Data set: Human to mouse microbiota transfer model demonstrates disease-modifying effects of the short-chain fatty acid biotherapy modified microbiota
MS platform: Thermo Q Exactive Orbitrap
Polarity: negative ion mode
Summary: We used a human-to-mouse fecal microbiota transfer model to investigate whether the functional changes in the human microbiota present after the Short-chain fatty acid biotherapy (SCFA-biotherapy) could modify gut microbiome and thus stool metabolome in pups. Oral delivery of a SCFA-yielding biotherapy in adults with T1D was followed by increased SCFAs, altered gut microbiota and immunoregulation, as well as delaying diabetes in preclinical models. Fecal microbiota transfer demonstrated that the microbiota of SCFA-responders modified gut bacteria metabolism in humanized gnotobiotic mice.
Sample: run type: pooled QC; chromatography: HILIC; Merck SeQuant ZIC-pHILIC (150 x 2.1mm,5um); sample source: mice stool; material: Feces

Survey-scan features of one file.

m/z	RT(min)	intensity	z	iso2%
219.175	3.88	2.3e6	-	-
462.298	3.88	2.1e6	-	-
325.202	3.91	2.8e6	-	-
330.135	3.91	2.5e6	-	-
582.281	3.93	2.3e6	-	-
410.164	3.93	2.0e6	-	-
275.202	3.96	2.6e6	-	-
294.147	3.96	2.3e6	-	-
459.276	3.96	2.1e6	-	-
557.455	3.96	2.0e6	-	-
455.321	3.96	1.9e6	-	-
285.270	3.99	2.8e6	-	-
282.155	3.99	2.3e6	-	-
306.212	3.99	2.1e6	-	-
609.508	3.99	1.9e6	-	-
491.320	3.99	1.5e6	-	-
557.329	4.00	2.2e6	-	-
269.212	4.00	2.1e6	-	-
584.355	4.02	2.1e6	-	-
275.148	4.03	2.3e6	-	-
369.264	4.03	2.2e6	-	-
461.363	4.03	1.9e6	-	-
285.243	4.05	2.1e6	-	-
235.171	4.05	2.1e6	-	-
308.268	4.06	2.2e6	-	-
322.745	4.06	2.1e6	-	-
519.325	4.06	1.8e6	-	-
327.251	4.08	2.4e6	-	-
475.342	4.08	2.0e6	-	-
537.488	4.11	2.2e6	-	-
469.331	4.12	2.3e6	-	-
265.147	4.12	2.2e6	-	-
471.313	4.14	2.6e6	-	-
582.282	4.14	2.5e6	-	-
354.272	4.14	2.1e6	-	-
399.275	4.14	1.9e6	-	-
455.320	4.14	1.8e6	-	-
219.175	4.15	2.8e6	-	-
264.138	4.15	1.8e6	-	-
379.178	4.20	1.9e6	-	-
281.290	4.21	2.4e6	-	-
394.196	4.21	1.8e6	-	-
519.322	4.23	2.6e6	-	-
513.272	4.23	2.4e6	-	-
563.269	4.24	2.9e6	-	-
285.271	4.24	1.8e6	-	-
570.314	4.24	1.7e6	-	-
650.348	4.26	2.5e6	-	-
305.176	4.26	2.2e6	-	-
235.170	4.26	1.9e6	-	-
477.356	4.27	1.6e6	-	-
532.302	4.29	2.4e6	-	-
557.330	4.29	2.1e6	-	-
187.097	4.29	1.9e6	-	-
423.274	4.29	1.6e6	-	-
255.160	4.30	2.6e6	-	-
425.251	4.30	2.5e6	-	-
268.141	4.30	2.1e6	-	-
449.327	4.32	2.8e6	-	-
322.275	4.32	2.5e6	-	-
461.362	4.32	1.6e6	-	-
501.173	4.32	1.5e6	-	-
472.351	4.33	2.8e6	-	-
455.321	4.33	1.9e6	-	-
283.189	4.33	1.8e6	-	-
185.154	4.33	1.6e6	-	-
477.305	4.36	2.9e6	-	-
593.333	4.36	2.4e6	-	-
371.244	4.36	2.3e6	-	-
394.132	4.36	2.2e6	-	-
269.212	4.36	2.1e6	-	-
277.201	4.36	1.9e6	-	-
265.146	4.36	1.7e6	-	-
255.135	4.38	1.9e6	-	-
410.164	4.38	1.7e6	-	-
197.118	4.39	2.1e6	-	-
551.304	4.39	2.1e6	-	-
488.276	4.39	1.8e6	-	-
390.202	4.39	1.8e6	-	-
282.155	4.41	1.9e6	-	-
247.135	4.41	1.8e6	-	-
337.311	4.41	1.7e6	-	-
447.347	4.41	1.6e6	-	-
425.220	4.41	1.6e6	-	-
354.273	4.41	1.5e6	-	-
219.086	4.41	1.3e6	-	-
582.339	4.44	2.4e6	-	-
233.102	4.44	2.1e6	-	-
249.162	4.44	1.5e6	-	-
234.611	4.45	2.6e6	-	-
512.333	4.45	1.6e6	-	-
582.282	4.47	2.3e6	-	-
422.265	4.47	1.7e6	-	-
316.633	4.48	2.6e6	-	-
487.307	4.48	2.1e6	-	-
554.320	4.48	2.0e6	-	-
462.298	4.48	2.0e6	-	-
267.635	4.48	1.9e6	-	-
259.207	4.48	1.4e6	-	-
493.334	4.48	1.3e6	-	-
387.237	4.50	1.6e6	-	-
447.312	4.50	1.6e6	-	-
268.140	4.51	2.0e6	-	-
375.292	4.51	1.7e6	-	-
305.626	4.51	1.6e6	-	-
475.257	4.51	1.6e6	-	-
301.143	4.51	1.5e6	-	-
377.233	4.51	1.5e6	-	-
605.405	4.53	2.1e6	-	-
464.313	4.53	1.5e6	-	-
324.131	4.54	2.9e6	-	-
941.509	4.54	2.8e6	1	-
261.127	4.54	2.1e6	-	-
305.176	4.54	1.8e6	-	-
318.140	4.54	1.5e6	-	-
457.335	4.54	1.5e6	-	-
281.197	4.54	1.4e6	-	-
449.327	4.56	2.9e6	-	-
279.259	4.56	2.8e6	-	-
442.281	4.56	2.3e6	-	-
463.305	4.56	2.1e6	-	-
395.244	4.56	1.4e6	-	-
225.186	4.56	1.3e6	-	-
275.149	4.56	1.1e6	-	-
394.229	4.56	1.1e6	-	-
322.618	4.57	1.9e6	-	-
365.197	4.57	1.6e6	-	-
911.501	4.57	1.3e6	-	-
195.103	4.57	1.3e6	-	-
520.332	4.59	2.9e6	-	-
504.340	4.59	2.8e6	-	-
280.220	4.59	1.8e6	-	-
620.300	4.59	1.7e6	-	-
287.612	4.59	1.3e6	-	-
129.056	4.60	2.6e6	-	-
375.274	4.60	2.0e6	-	-
445.199	4.62	2.1e6	-	-
573.271	4.62	2.0e6	-	-
349.002	4.62	1.4e6	-	-
273.077	4.63	2.0e6	-	-
303.090	4.63	1.9e6	-	-
517.284	4.63	1.7e6	-	-
115.076	4.63	1.5e6	-	-
239.056	4.65	2.5e6	-	-
256.140	4.65	1.7e6	-	-
609.510	4.65	1.5e6	-	-
381.192	4.66	1.4e6	-	-
269.176	4.68	2.3e6	-	-
450.297	4.68	2.3e6	-	-
142.100	4.68	2.3e6	-	-
461.290	4.68	2.2e6	-	-
402.196	4.68	2.1e6	-	-
267.160	4.68	1.9e6	-	-
389.194	4.68	1.8e6	-	-
241.146	4.68	1.5e6	-	-
255.135	4.68	1.4e6	-	-
197.092	4.68	1.4e6	-	-
154.062	4.68	1.2e6	-	-
347.244	4.69	2.9e6	-	-
317.640	4.69	2.8e6	-	-
430.226	4.69	2.7e6	-	-
255.160	4.69	2.6e6	-	-
199.134	4.69	2.6e6	-	-
552.269	4.69	2.5e6	-	-
317.197	4.69	2.4e6	-	-
220.094	4.69	2.4e6	-	-
285.171	4.69	2.3e6	-	-
211.098	4.69	2.3e6	-	-
285.207	4.69	2.2e6	-	-
329.197	4.69	2.1e6	-	-
219.086	4.69	2.1e6	-	-
654.299	4.69	2.0e6	-	-
197.118	4.69	2.0e6	-	-
653.340	4.69	1.8e6	-	-
209.118	4.69	1.8e6	-	-
443.228	4.69	1.8e6	-	-
206.123	4.69	1.7e6	-	-
475.256	4.69	1.7e6	-	-
355.213	4.69	1.7e6	-	-
301.143	4.69	1.6e6	-	-
245.645	4.69	1.6e6	-	-
199.116	4.69	1.6e6	-	-
314.209	4.69	1.5e6	-	-
504.232	4.69	1.4e6	-	-
277.124	4.69	1.4e6	-	-
225.161	4.69	1.2e6	-	-
131.071	4.69	1.1e6	-	-
92.066	4.69	1.1e6	-	-
353.197	4.71	2.8e6	-	-
565.324	4.71	2.8e6	-	-
336.156	4.71	2.7e6	-	-
601.287	4.71	2.7e6	-	-
327.181	4.71	2.7e6	-	-
215.111	4.71	2.6e6	-	-
183.103	4.71	2.5e6	-	-
353.173	4.71	2.4e6	-	-
299.133	4.71	2.4e6	-	-
300.193	4.71	2.4e6	-	-
185.118	4.71	2.3e6	-	-
389.253	4.71	2.3e6	-	-
